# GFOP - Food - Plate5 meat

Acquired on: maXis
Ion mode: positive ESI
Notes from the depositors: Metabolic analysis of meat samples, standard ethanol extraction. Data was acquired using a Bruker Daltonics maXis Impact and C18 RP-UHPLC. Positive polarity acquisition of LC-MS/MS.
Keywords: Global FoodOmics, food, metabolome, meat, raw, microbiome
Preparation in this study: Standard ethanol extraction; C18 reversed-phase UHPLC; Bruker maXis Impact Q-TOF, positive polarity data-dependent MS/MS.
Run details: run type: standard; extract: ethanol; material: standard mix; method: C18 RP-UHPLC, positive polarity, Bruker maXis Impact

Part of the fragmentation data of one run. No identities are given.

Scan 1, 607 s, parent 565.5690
DOMINANT | 282.278 310.312
MINOR | 281.295 283.281 299.305 309.327 311.314 327.337 565.564
TRACE | 203.050 328.338 563.383

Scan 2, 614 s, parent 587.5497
DOMINANT | 587.551
MINOR | 558.011
TRACE | 284.819 413.969 455.987

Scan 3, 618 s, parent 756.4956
DOMINANT | 756.491
TRACE | 87.044 337.100 417.243 617.546 733.490 733.987 734.494

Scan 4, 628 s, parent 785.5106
DOMINANT | 785.514
MINOR | 203.052
TRACE | 87.044 195.085 284.817 337.104 475.295 533.327 707.444 763.011

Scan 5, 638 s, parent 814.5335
DOMINANT | 814.536
TRACE | 87.046 190.905 337.108 359.207 475.287 533.324 591.373 649.427 708.455 792.027

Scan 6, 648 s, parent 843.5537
DOMINANT | 843.554
TRACE | 200.122 203.051 284.814 337.109 359.204 417.243 475.286 533.327 591.385 649.416 650.406 707.460 765.500 823.534

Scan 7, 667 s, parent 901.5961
DOMINANT | 901.598
TRACE | 87.045 99.080 117.091 157.121 190.901 200.122 206.140 215.156 231.085 319.212 337.104 341.194 417.245 475.286 533.330 534.340 591.372 649.408 650.412 707.458 765.505 766.499 823.513 824.542 881.583 899.136 899.622

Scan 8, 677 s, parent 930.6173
DOMINANT | 930.617
TRACE | 117.090 200.122 203.054 229.142 261.172 342.768 359.199 417.245 475.284 533.332 591.371 592.381 649.414 707.458 708.461 765.506 766.500 823.524 881.582 928.147 928.640

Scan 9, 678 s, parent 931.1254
DOMINANT | 931.120
TRACE | 87.044 157.123 175.132 190.899 200.121 417.246 475.293 533.326 591.369 647.387 649.412 707.457 765.491 823.539 824.533 881.580 882.587 928.143 928.647 929.153

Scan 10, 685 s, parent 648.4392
DOMINANT | 648.442
MINOR | 337.107
TRACE | 313.202 338.108

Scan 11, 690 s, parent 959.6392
DOMINANT | 959.639
TRACE | 87.044 157.120 200.120 215.167 418.252 475.288 533.324 591.375 592.368 621.426 649.404 707.456 708.454 765.490 823.539 881.580 939.616 957.149 957.676

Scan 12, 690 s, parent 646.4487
DOMINANT | 337.107 409.269
MAJOR | 87.044 203.055 438.284 447.286 481.300 632.423
